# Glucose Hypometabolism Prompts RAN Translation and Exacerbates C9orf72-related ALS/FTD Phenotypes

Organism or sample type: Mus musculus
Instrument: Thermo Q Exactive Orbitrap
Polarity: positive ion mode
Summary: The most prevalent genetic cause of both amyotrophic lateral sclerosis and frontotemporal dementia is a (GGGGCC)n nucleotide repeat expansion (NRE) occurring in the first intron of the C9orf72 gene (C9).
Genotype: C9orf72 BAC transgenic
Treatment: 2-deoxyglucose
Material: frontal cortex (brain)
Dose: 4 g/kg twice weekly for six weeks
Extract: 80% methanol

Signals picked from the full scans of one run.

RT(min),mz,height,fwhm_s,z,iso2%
9.12,205.068,9.5e4,10,-,-
9.12,188.102,9.0e4,11,-,-
9.12,177.136,7.0e4,21,-,-
9.12,266.122,3.8e4,11,-,-
9.14,177.142,4.1e5,24,-,-
9.14,203.102,3.4e5,11,-,-
9.14,174.033,1.0e5,26,-,-
9.14,234.144,9.3e4,10,-,-
9.14,188.139,7.7e4,18,-,-
9.14,211.996,4.5e4,10,-,-
9.14,174.112,3.5e4,29,-,-
9.16,213.097,3.7e5,24,1,-
9.16,90.091,2.1e5,33,-,-
9.16,140.070,4.7e4,39,-,-
9.16,189.123,3.7e4,29,-,-
9.16,228.195,3.2e4,34,-,-
9.16,160.071,3.2e4,10,-,-
9.18,124.087,4.0e5,51,1,-
9.18,144.076,1.3e5,14,-,-
9.18,109.076,1.0e5,40,-,-
9.18,260.123,3.1e4,18,-,-
9.20,194.102,4.7e5,15,1,-
9.20,147.076,1.9e5,25,-,-
9.20,178.118,1.1e5,18,-,-
9.20,146.018,3.3e4,40,-,-
9.22,245.073,2.6e5,15,1,-
9.22,223.092,1.4e5,14,-,-
9.22,188.091,7.0e4,13,-,-
9.22,120.065,6.6e4,43,-,-
9.22,261.047,3.3e4,16,-,-
9.22,119.060,3.1e4,38,-,-
9.24,185.114,4.9e4,40,-,-
9.24,135.055,4.2e4,42,-,-
9.24,126.066,3.8e4,40,-,-
9.26,252.143,4.8e5,14,1,-
9.26,88.075,4.3e5,20,-,-
9.26,112.086,4.0e5,41,-,-
9.26,270.045,9.7e4,11,-,-
9.26,172.883,6.0e4,18,-,-
9.26,213.909,3.0e4,16,-,-
9.29,154.086,2.4e5,23,-,-
9.29,184.063,2.2e5,18,-,-
9.29,235.114,2.1e5,13,-,-
9.29,263.159,1.6e5,10,1,-
9.29,290.159,1.2e5,20,1,-
9.29,273.070,9.4e4,15,-,-
9.29,197.053,8.1e4,11,-,-
9.29,172.115,7.3e4,38,-,-
9.29,292.027,6.7e4,13,-,-
9.29,175.071,6.3e4,14,-,-
9.29,173.078,5.3e4,25,-,-
9.29,175.082,5.2e4,15,-,-
9.29,206.149,4.3e4,25,-,-
9.29,228.133,4.0e4,18,-,-
9.29,142.086,3.7e4,40,-,-
9.31,247.139,4.0e5,11,1,-
9.31,166.097,9.6e4,48,-,-
9.31,107.083,4.8e4,14,-,-
9.31,70.065,4.0e4,20,-,-
9.31,290.268,3.3e4,41,-,-
9.31,194.084,3.2e4,29,-,-
9.33,155.081,7.2e4,48,-,-
9.33,158.081,3.4e4,42,-,-
9.33,371.112,3.0e4,11,-,-
9.35,260.171,8.3e4,15,-,-
9.35,131.117,7.1e4,20,-,-
9.35,106.089,6.1e4,11,-,-
9.35,128.081,5.0e4,37,-,-
9.35,150.054,3.8e4,42,-,-
9.35,321.164,3.4e4,13,-,-
9.35,365.172,3.2e4,9,-,-
9.37,156.076,2.3e5,23,-,-
9.37,206.102,6.0e4,13,-,-
9.37,190.107,5.6e4,36,-,-
9.37,106.083,5.4e4,9,-,-
9.37,272.159,4.4e4,8,-,-
9.37,227.101,3.8e4,10,-,-
9.37,247.128,3.2e4,10,-,-
9.39,276.143,2.2e5,10,1,-
9.39,174.087,2.1e5,11,-,-
9.39,233.149,1.7e5,9,-,-
9.39,263.073,1.6e5,11,-,-
9.39,230.113,1.1e5,9,-,-
9.39,219.097,1.1e5,8,-,-
9.39,188.034,8.5e4,8,-,-
9.39,168.076,8.0e4,33,-,-
9.39,207.158,4.3e4,54,-,-
9.39,322.909,4.1e4,41,-,-
9.39,172.132,3.3e4,46,-,-
9.39,457.110,3.3e4,10,-,-
9.39,354.117,3.2e4,9,-,-
9.41,254.160,3.8e5,15,1,-
9.41,148.096,2.3e5,43,-,-
9.41,163.053,1.5e5,38,-,-
9.41,207.123,1.2e5,48,-,-
9.41,231.144,1.0e5,11,-,-
9.41,198.974,9.9e4,7,-,-
9.41,243.108,9.4e4,7,-,-
9.41,233.914,7.9e4,10,-,-
9.41,186.123,7.8e4,49,-,-
